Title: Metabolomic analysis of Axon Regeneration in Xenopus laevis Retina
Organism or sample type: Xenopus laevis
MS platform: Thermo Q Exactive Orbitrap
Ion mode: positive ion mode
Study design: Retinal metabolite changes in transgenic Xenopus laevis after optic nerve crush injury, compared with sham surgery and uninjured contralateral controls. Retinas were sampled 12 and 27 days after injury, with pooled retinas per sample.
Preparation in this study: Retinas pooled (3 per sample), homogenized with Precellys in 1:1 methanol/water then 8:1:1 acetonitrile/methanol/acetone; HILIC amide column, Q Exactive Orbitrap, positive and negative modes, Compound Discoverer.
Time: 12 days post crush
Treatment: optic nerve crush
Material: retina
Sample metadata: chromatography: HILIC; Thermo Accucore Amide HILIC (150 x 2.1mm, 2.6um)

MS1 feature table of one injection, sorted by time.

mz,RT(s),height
330.3147,777,2.1e5
222.1696,777,2.1e5
226.9510,777,2.0e5
274.1699,777,2.0e5
318.2915,777,1.9e5
150.1275,777,1.9e5
342.3359,777,1.9e5
302.2836,777,1.9e5
193.1333,777,1.9e5
277.0771,777,1.9e5
350.1662,777,1.8e5
553.3124,777,1.8e5
205.1908,777,1.8e5
254.2836,777,1.8e5
641.3648,777,1.7e5
393.2086,777,1.7e5
537.3388,777,1.6e5
328.2323,777,1.6e5
155.1540,777,1.6e5
322.1347,777,1.6e5
557.1785,777,1.6e5
685.3911,777,1.6e5
139.1228,777,1.5e5
493.3127,777,1.5e5
391.1926,777,1.5e5
405.0523,777,1.5e5
348.3253,777,1.5e5
255.1561,777,1.5e5
342.1011,777,1.4e5
581.3649,777,1.4e5
195.1224,777,1.4e5
188.1642,777,1.4e5
409.1825,777,1.4e5
625.3907,777,1.3e5
479.0946,777,1.3e5
509.2864,777,1.3e5
314.3047,777,1.3e5
118.0864,777,1.2e5
141.1384,777,1.2e5
122.0964,777,1.2e5
158.1537,777,1.2e5
278.0666,777,1.2e5
511.0846,777,1.2e5
228.2682,777,1.2e5
365.1563,777,1.1e5
144.1381,777,1.1e5
116.1434,777,1.1e5
172.1692,777,1.1e5
270.3148,777,1.1e5
272.2941,777,1.1e5
120.0808,777,1.1e5
320.2941,777,1.0e5
602.2361,777,1.0e5
202.1798,777,1.0e5
278.2322,777,1.0e5
374.3408,777,1.0e5
326.3774,777,9.9e4
729.4171,777,9.8e4
425.2863,777,9.6e4
796.5401,777,9.4e4
380.2131,777,9.3e4
321.1304,777,9.2e4
294.2785,777,9.0e4
129.1386,777,8.9e4
453.2084,777,8.8e4
380.1764,777,8.8e4
389.2499,777,8.7e4
136.1119,777,8.6e4
193.1810,777,8.5e4
449.2863,777,8.4e4
368.4241,777,8.4e4
382.1923,777,8.1e4
117.1024,777,8.0e4
134.0963,777,8.0e4
141.1020,777,7.8e4
295.0877,777,7.8e4
233.0781,777,7.7e4
228.2317,777,7.7e4
104.1073,779,1.3e6
300.3255,783,1.4e6
203.1752,783,1.3e6
132.1019,783,1.3e6
313.1979,783,1.1e6
87.1003,783,1.0e6
337.1457,783,9.8e5
167.1541,783,9.1e5
261.1304,783,8.5e5
360.3617,783,8.5e5
79.9903,783,8.3e5
118.1228,783,8.2e5
296.2426,783,8.0e5
103.0950,783,8.0e5
196.2057,783,8.0e5
305.1565,783,7.9e5
111.0919,783,7.9e5
215.1251,783,7.3e5
130.1590,783,7.2e5
296.2942,783,6.8e5
125.1074,783,6.5e5
119.1180,783,6.3e5
95.0608,783,5.8e5
182.1901,783,5.5e5
371.0915,783,5.4e5
308.2425,783,5.3e5
240.1801,783,5.3e5
268.2113,783,5.2e5
346.3097,783,5.2e5
251.1849,783,5.0e5
576.4095,783,5.0e5
226.9511,783,4.8e5
116.1071,783,4.7e5
336.2737,783,4.6e5
493.3125,783,4.6e5
620.4357,783,4.5e5
349.1826,783,4.4e5
100.1124,783,4.4e5
114.1279,783,4.1e5
255.1562,783,4.1e5
532.3834,783,4.1e5
127.1230,783,3.9e5
155.1443,783,3.9e5
300.2011,783,3.9e5
387.0864,783,3.8e5
271.1511,783,3.7e5
330.3148,783,3.5e5
318.2916,783,3.5e5
193.1333,783,3.4e5
123.0792,783,3.4e5
222.1697,783,3.4e5
581.3649,783,3.3e5
160.1330,783,3.3e5
537.3389,783,3.3e5
153.1384,783,3.2e5
139.1228,783,3.2e5
212.1489,783,3.1e5
250.2009,783,3.1e5
597.3387,783,3.1e5
350.1662,783,3.1e5
81.0453,783,3.1e5
318.2786,783,3.1e5
97.0764,783,3.0e5
150.1276,783,3.0e5
664.4617,783,3.0e5
312.2890,783,3.0e5
270.2786,783,2.8e5
90.0918,783,2.8e5
344.2272,783,2.8e5
280.2993,783,2.8e5
393.2086,783,2.7e5
449.2864,783,2.7e5
488.3571,783,2.7e5
495.0895,783,2.7e5
553.3126,783,2.6e5
302.2836,783,2.6e5
388.2532,783,2.6e5
342.3360,783,2.5e5
341.2656,783,2.5e5
708.4880,783,2.5e5
254.2838,783,2.5e5
155.1540,783,2.5e5
405.0525,783,2.4e5
342.1011,783,2.4e5
314.3047,783,2.3e5
641.3648,783,2.2e5
326.2530,783,2.2e5
141.1385,783,2.2e5
101.1077,783,2.1e5
432.2796,783,2.1e5
173.0783,783,2.1e5
380.2131,783,2.1e5
409.1826,783,2.0e5
669.4174,783,2.0e5
348.3254,783,2.0e5
479.0946,783,2.0e5
322.1348,783,2.0e5
625.3910,783,2.0e5
329.1929,783,2.0e5
685.3911,783,1.9e5
453.2087,783,1.9e5
365.1564,783,1.8e5
437.2349,783,1.8e5
321.1304,783,1.8e5
354.2843,783,1.8e5
425.2866,783,1.8e5
391.1925,783,1.8e5
259.1511,783,1.8e5
195.1225,783,1.8e5
108.0577,783,1.7e5
116.1435,783,1.7e5
301.0747,783,1.7e5
158.1537,783,1.7e5
327.2499,783,1.7e5
94.0656,783,1.6e5
141.1021,783,1.6e5
315.1773,783,1.6e5
326.3775,783,1.6e5
144.1382,783,1.6e5
188.1642,783,1.6e5
511.0847,783,1.6e5
278.2323,783,1.6e5
172.1693,783,1.5e5
374.3411,783,1.5e5
368.4244,783,1.5e5
328.2322,783,1.5e5
202.1799,783,1.5e5
294.9386,783,1.5e5
270.3150,783,1.5e5
228.2683,783,1.5e5
245.1356,783,1.5e5
272.2942,783,1.4e5
278.0665,783,1.4e5
350.3258,783,1.4e5
118.0864,783,1.4e5
289.1406,783,1.4e5
405.2604,783,1.4e5
557.1784,783,1.4e5
444.3309,783,1.4e5
174.1850,783,1.4e5
122.0965,783,1.4e5
75.0941,783,1.4e5
509.2867,783,1.4e5
355.2812,783,1.4e5
85.0766,783,1.3e5
474.2913,783,1.3e5
476.3056,783,1.3e5
158.9639,783,1.3e5
178.1224,783,1.2e5
106.0654,783,1.2e5
136.1119,783,1.2e5
117.1024,783,1.2e5
752.5139,783,1.2e5
231.1200,783,1.2e5
129.1387,783,1.2e5
193.1810,783,1.2e5
220.2057,783,1.1e5
108.0810,783,1.1e5
242.9251,783,1.1e5
294.2786,783,1.1e5
106.0865,783,1.1e5
322.2946,783,1.1e5
373.2191,783,1.1e5
713.4436,783,1.1e5
407.0493,783,1.1e5
347.1824,783,1.1e5
90.9771,783,1.1e5
157.1698,783,1.1e5
428.3363,783,1.1e5
389.2501,783,1.1e5
233.2008,783,1.0e5
294.2269,783,1.0e5
371.2396,783,1.0e5
497.2349,783,1.0e5
328.3204,783,1.0e5
362.9256,783,1.0e5
210.1333,783,1.0e5
91.0545,783,1.0e5
364.3414,783,1.0e5
338.1660,783,1.0e5
229.1407,783,1.0e5
729.4173,783,1.0e5
590.4249,783,9.9e4
310.2734,783,9.8e4
233.0782,783,9.8e4
312.3616,783,9.7e4
481.2608,783,9.7e4
516.3888,783,9.7e4
336.3100,783,9.7e4
242.2839,783,9.6e4
472.3623,783,9.4e4
186.1851,783,9.4e4
128.1434,783,9.4e4
242.2474,783,9.3e4
796.5404,783,9.3e4
169.1333,783,9.1e4
587.2739,783,9.1e4
631.2996,783,9.1e4
174.1487,783,9.0e4
266.1957,783,9.0e4
344.2943,783,8.9e4
228.2319,783,8.9e4
388.3931,783,8.8e4
408.2443,783,8.8e4
169.1696,783,8.8e4
99.0920,783,8.7e4
340.3203,783,8.7e4
634.4514,783,8.4e4
200.2005,783,8.4e4
389.1769,783,8.4e4
120.0809,783,8.3e4
380.1764,783,8.2e4
358.3463,783,8.1e4
122.0732,783,7.9e4
254.1957,783,7.8e4
183.1621,783,7.8e4
155.1178,783,7.7e4
705.1338,783,7.7e4
291.2158,783,7.6e4
81.9884,783,7.6e4
87.0921,784,7.0e5
115.1230,784,3.4e5
121.0163,784,1.5e5
74.0968,786,9.0e5
87.1003,789,1.4e6
144.9820,789,1.3e6
331.2086,789,1.2e6
79.9903,789,1.1e6
277.1137,789,1.1e6
203.1753,789,1.0e6
300.3257,789,1.0e6
217.1045,789,9.9e5
95.0608,789,9.4e5
132.1019,789,9.1e5
313.1980,789,8.9e5
111.0919,789,8.1e5
196.2058,789,7.8e5
337.1459,789,7.5e5
167.1541,789,6.9e5
261.1306,789,6.8e5
100.1125,789,6.4e5
296.2428,789,6.3e5
360.3619,789,6.1e5
118.1228,789,5.9e5
130.1590,789,5.9e5
305.1566,789,5.5e5
240.1802,789,5.4e5
97.0764,789,5.1e5
308.2427,789,4.9e5
215.1252,789,4.8e5
106.0460,789,4.7e5
296.2944,789,4.6e5
182.1902,789,4.4e5
125.1074,789,4.3e5
89.1159,789,4.2e5
336.2739,789,4.1e5
119.1180,789,4.1e5
268.2115,789,3.9e5
114.1279,789,3.9e5
81.0453,789,3.8e5
105.1043,789,3.8e5
532.3838,789,3.7e5
493.3130,789,3.7e5
371.0917,789,3.6e5
346.3099,789,3.5e5
116.1072,789,3.5e5
620.4361,789,3.5e5
251.1850,789,3.3e5
123.0792,789,3.3e5
255.1563,789,3.2e5
90.0918,789,3.2e5
349.1828,789,3.1e5
576.4099,789,3.1e5
101.1077,789,2.9e5
664.4622,789,2.9e5
127.1230,789,2.9e5
226.9512,789,2.8e5
271.1512,789,2.8e5
344.2275,789,2.8e5
387.0866,789,2.7e5
193.1334,789,2.7e5
278.0667,789,2.7e5
155.1443,789,2.7e5
222.1697,789,2.7e5
108.0577,789,2.6e5
250.2010,789,2.6e5
155.1541,789,2.6e5
388.2536,789,2.5e5
139.1229,789,2.5e5
212.1490,789,2.5e5
312.2892,789,2.4e5
318.2917,789,2.4e5
300.2014,789,2.4e5
350.1663,789,2.3e5
581.3652,789,2.3e5
280.2995,789,2.3e5
488.3573,789,2.2e5
329.1930,789,2.2e5
256.1751,789,2.2e5
302.2838,789,2.2e5
393.2088,789,2.1e5
342.3362,789,2.1e5
153.1385,789,2.1e5
330.3150,789,2.1e5
94.0656,789,2.1e5
537.3392,789,2.1e5
326.2532,789,2.1e5
553.3128,789,2.0e5
318.2787,789,2.0e5
597.3393,789,2.0e5
425.2868,789,2.0e5
641.3652,789,1.9e5
495.0899,789,1.9e5
708.4887,789,1.9e5
625.3914,789,1.9e5
88.0762,789,1.8e5
432.2797,789,1.8e5
270.2788,789,1.8e5
669.4176,789,1.7e5
405.0528,789,1.7e5
226.0118,789,1.7e5
85.0766,789,1.7e5
